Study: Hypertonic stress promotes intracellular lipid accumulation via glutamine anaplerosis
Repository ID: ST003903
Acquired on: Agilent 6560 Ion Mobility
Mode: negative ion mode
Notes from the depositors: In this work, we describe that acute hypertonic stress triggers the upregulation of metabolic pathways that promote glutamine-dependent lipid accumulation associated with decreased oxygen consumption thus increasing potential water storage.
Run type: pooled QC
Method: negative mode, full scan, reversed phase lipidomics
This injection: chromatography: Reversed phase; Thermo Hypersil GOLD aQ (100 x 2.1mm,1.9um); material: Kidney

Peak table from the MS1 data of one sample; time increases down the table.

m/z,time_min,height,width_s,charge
231.0048,7.89,8.3e3,19,-
255.0041,7.90,7.8e3,14,-
365.0128,7.92,1.0e4,183,-
254.9952,7.92,1.0e4,11,-
337.0016,7.94,1.0e4,10,-
263.0042,7.94,9.4e3,69,-
335.0065,7.94,9.4e3,39,-
560.3721,7.95,1.1e4,9,1
501.0219,7.95,9.3e3,96,-
453.0152,7.97,9.1e3,176,-
244.9977,7.97,7.8e3,29,-
219.0039,7.99,8.5e3,48,-
230.9978,7.99,8.3e3,10,-
285.0022,8.00,9.4e3,5,-
489.0193,8.02,1.0e4,174,-
847.0515,8.02,9.1e3,321,-
541.0249,8.02,8.9e3,44,-
453.3947,8.03,1.2e4,18,-
381.0101,8.03,1.0e4,102,-
127.0400,8.03,7.9e3,14,-
325.1851,8.05,2.2e4,10,-
648.4248,8.05,1.4e4,9,1
276.9921,8.05,8.1e3,5,-
393.0109,8.05,8.1e3,59,-
345.1558,8.05,8.0e3,11,-
511.4355,8.05,7.8e3,10,-
165.0189,8.07,2.0e4,8,-
185.0281,8.07,1.7e4,10,-
173.0454,8.07,1.3e4,13,-
403.1973,8.07,9.5e3,11,-
139.0068,8.07,9.1e3,8,-
265.1478,8.07,8.9e3,8,-
523.4725,8.07,8.0e3,17,-
421.0150,8.08,9.5e3,11,-
605.0356,8.08,8.9e3,6,-
411.3479,8.12,8.0e3,12,-
389.2697,8.13,9.6e3,8,-
254.9878,8.17,1.1e4,67,-
411.0143,8.17,9.1e3,116,-
295.0075,8.17,7.7e3,6,-
355.0123,8.18,1.1e4,12,-
264.9912,8.18,1.0e4,32,-
397.0103,8.18,9.5e3,13,-
375.0077,8.18,9.0e3,109,-
489.0165,8.18,8.1e3,11,-
231.0043,8.18,7.9e3,30,-
560.3720,8.22,1.6e4,10,1
403.0127,8.22,9.3e3,36,-
549.0259,8.22,8.5e3,11,-
435.0142,8.23,1.0e4,184,-
305.0101,8.23,9.6e3,10,-
295.2642,8.23,7.9e3,10,-
385.0110,8.25,1.1e4,124,-
263.0107,8.25,8.5e3,12,-
303.0035,8.27,8.4e3,55,-
271.0043,8.27,7.7e3,18,-
242.9888,8.28,1.0e4,11,-
216.9911,8.28,8.2e3,50,-
543.0232,8.28,7.9e3,5,-
273.0111,8.30,1.1e4,36,-
285.0003,8.30,9.9e3,58,-
317.0040,8.32,9.7e3,9,-
286.9989,8.33,1.2e4,22,-
413.0132,8.33,1.1e4,239,-
326.9986,8.33,8.2e3,9,-
523.0186,8.33,7.7e3,17,-
915.5984,8.37,1.6e4,8,1
335.0093,8.37,9.2e3,23,-
293.0007,8.37,8.2e3,6,-
371.0101,8.38,9.8e3,87,-
582.4141,8.42,2.0e4,11,1
276.9961,8.43,1.1e4,24,-
337.0010,8.43,8.2e3,10,-
443.0131,8.43,8.2e3,6,-
244.9967,8.43,7.9e3,28,-
347.0067,8.45,7.7e3,12,-
495.4416,8.47,1.4e4,13,1
297.0029,8.48,9.4e3,49,-
313.0782,8.50,9.6e3,9,-
239.0595,8.50,8.9e3,8,-
371.0068,8.52,8.4e3,8,-
359.0038,8.53,1.1e4,60,-
304.9977,8.57,9.1e3,13,-
267.0020,8.57,8.9e3,12,-
305.0211,8.57,8.1e3,11,-
808.5345,8.58,9.5e3,9,-
254.9958,8.70,8.3e3,10,-
501.0242,8.70,8.1e3,9,-
303.0019,8.70,7.9e3,9,-
337.0085,8.72,8.8e3,9,-
375.0054,8.72,8.0e3,19,-
593.4069,8.75,9.3e3,11,-
231.0046,8.75,8.3e3,10,-
369.0092,8.78,9.0e3,14,-
1269.7657,8.80,1.8e4,7,1
523.4713,8.80,9.3e3,24,-
395.2434,8.80,9.2e3,5,-
553.4807,8.80,8.2e3,25,-
1286.7563,8.80,8.2e3,4,-
345.0108,8.80,7.7e3,15,-
